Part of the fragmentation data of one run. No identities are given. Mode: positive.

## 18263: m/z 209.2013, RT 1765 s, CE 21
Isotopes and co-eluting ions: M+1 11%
74.0709 2
113.1443 2
149.0236 4
209.2011 100

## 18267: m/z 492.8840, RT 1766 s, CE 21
74.0645 7
102.1277 100
114.8534 8
133.0667 7
154.9461 8
158.9641 25
195.2398 8
203.0855 55
352.3874 8

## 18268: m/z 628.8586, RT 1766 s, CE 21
73.0200 64
101.8719 59
158.9640 100
217.0409 58
378.3589 52
380.8019 55
452.3053 61
561.0538 50

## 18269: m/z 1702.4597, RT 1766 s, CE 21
234.3841 75
317.3815 75
592.7849 76
632.7057 87
687.1075 78
805.2436 76
990.1015 90
1533.5632 100

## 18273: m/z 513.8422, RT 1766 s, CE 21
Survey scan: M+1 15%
70.1327 83
98.2832 100
103.2196 85
125.6875 77
146.0883 80
234.2453 90
272.3837 85
304.3911 87

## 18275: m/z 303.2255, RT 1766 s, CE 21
54.0233 59
76.9402 65
85.9474 61
102.1277 100
195.9969 57
219.8708 59

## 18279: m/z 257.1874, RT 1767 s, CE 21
55.0165 11
72.9076 9
171.8624 11
185.2357 11
203.0851 67
211.8177 10
257.1878 100

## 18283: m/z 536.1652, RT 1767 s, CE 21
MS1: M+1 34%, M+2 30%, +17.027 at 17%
57.0524 17
203.0849 100
213.9694 20
244.7757 16
263.2303 20
281.0518 29
299.0623 38
299.2686 19
415.0362 20
536.1651 50

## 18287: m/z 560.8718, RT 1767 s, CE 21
154.0072 86
182.1353 80
288.9225 97
350.6692 100

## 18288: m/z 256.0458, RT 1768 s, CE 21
79.9165 9
99.9567 9
194.0094 57
256.0459 100

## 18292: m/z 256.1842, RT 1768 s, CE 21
73.0479 2
194.0092 13
256.1841 100

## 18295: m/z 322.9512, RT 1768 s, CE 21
82.0388 15
143.8942 16
202.0779 100
214.9281 18
224.1614 19
261.8949 18
281.9122 24
301.2889 16

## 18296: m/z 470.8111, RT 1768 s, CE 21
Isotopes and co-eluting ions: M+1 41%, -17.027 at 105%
51.9920 15
170.0122 19
202.0779 100
203.0848 32
218.2670 14
230.0680 16
371.6720 16
433.3296 16

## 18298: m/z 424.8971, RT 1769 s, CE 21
56.9655 14
104.0926 17
158.9641 74
194.0155 15
202.0774 100
294.2074 15
352.0034 15
424.8972 44

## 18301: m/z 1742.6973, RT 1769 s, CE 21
183.7534 19
202.0778 100
223.7235 16
274.8149 21
378.4732 18
446.0012 19
480.7514 19
607.7873 18
760.8298 18
1348.6453 23
1592.7571 21
1641.5540 20

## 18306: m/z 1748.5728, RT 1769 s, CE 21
178.9879 16
202.0780 100
203.0837 22
213.8872 19
229.4945 18
261.2052 19
1560.5840 22
1685.8345 19

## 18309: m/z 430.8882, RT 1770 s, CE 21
98.9843 27
158.9644 39
202.0779 100
208.9539 14
262.8063 13
269.7263 15
430.8880 17

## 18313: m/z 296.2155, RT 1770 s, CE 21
71.8979 7
90.9765 18
108.0390 7
125.1072 23
170.0297 6
183.0717 7
202.0776 43
203.0848 9
207.1856 52
257.3020 7
296.2154 100

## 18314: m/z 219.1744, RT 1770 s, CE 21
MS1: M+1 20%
188.9727 6
202.0775 41
208.8275 6
219.1743 100

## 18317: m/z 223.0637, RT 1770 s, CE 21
60.0469 15
122.0443 18
149.0231 34
182.7789 15
202.0776 71
203.0391 15
223.0637 100

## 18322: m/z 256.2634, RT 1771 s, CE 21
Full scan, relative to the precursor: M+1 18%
194.0094 10
204.8959 1
256.2634 100

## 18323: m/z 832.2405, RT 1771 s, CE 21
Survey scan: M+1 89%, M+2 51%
166.9040 6
171.8196 5
221.0838 11
223.9939 5
225.0430 9
239.0948 16
246.9158 6
269.1544 5
271.1215 5
281.0513 6
285.0095 8
299.0620 22
355.0702 60
359.0293 6
508.5923 5
562.4608 5
713.8270 5
726.6006 6
764.8800 5
775.5413 5
832.2403 100

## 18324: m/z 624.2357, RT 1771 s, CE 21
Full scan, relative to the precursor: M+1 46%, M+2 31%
172.9064 23
221.0841 40
239.0950 30
255.9137 23
295.1025 30
369.1214 41
624.2360 100

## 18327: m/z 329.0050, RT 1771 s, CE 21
55.5525 10
66.5273 13
66.5294 11
74.6949 12
96.4441 11
97.9597 11
109.5414 12
112.3988 13
161.2476 12
203.0851 100
267.5878 12

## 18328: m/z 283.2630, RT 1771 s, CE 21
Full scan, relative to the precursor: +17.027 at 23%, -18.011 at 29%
124.1436 27
210.1786 28
283.2637 100

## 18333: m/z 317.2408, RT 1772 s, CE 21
59.9500 24
102.1278 100
243.8111 29

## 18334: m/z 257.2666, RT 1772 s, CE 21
53.0502 6
92.8811 6
257.2668 100

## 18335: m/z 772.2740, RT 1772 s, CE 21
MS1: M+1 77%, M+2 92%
99.8940 99
430.0274 96
557.7520 100
649.7964 96

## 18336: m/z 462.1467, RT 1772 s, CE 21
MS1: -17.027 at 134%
56.4301 78
70.1491 77
110.8231 88
118.5346 73
125.8819 85
137.5883 79
213.2855 75
217.0202 93
287.2944 82
307.6017 100
368.5508 81

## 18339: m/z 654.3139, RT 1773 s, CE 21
100.0840 100
163.1077 82
182.0907 90
204.8311 90
628.5131 85

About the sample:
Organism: Homo sapiens; human cytomegalovirus
Mass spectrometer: Thermo Orbitrap Exploris 240
Preparation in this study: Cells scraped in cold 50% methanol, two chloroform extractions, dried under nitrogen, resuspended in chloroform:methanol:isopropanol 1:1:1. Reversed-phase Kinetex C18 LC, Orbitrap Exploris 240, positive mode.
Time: 72 hours post infection
Method: positive mode, reversed phase C18
Material: cultured primary fibroblast cells
Treatment: HCMV infection with vehicle (water)
Strain: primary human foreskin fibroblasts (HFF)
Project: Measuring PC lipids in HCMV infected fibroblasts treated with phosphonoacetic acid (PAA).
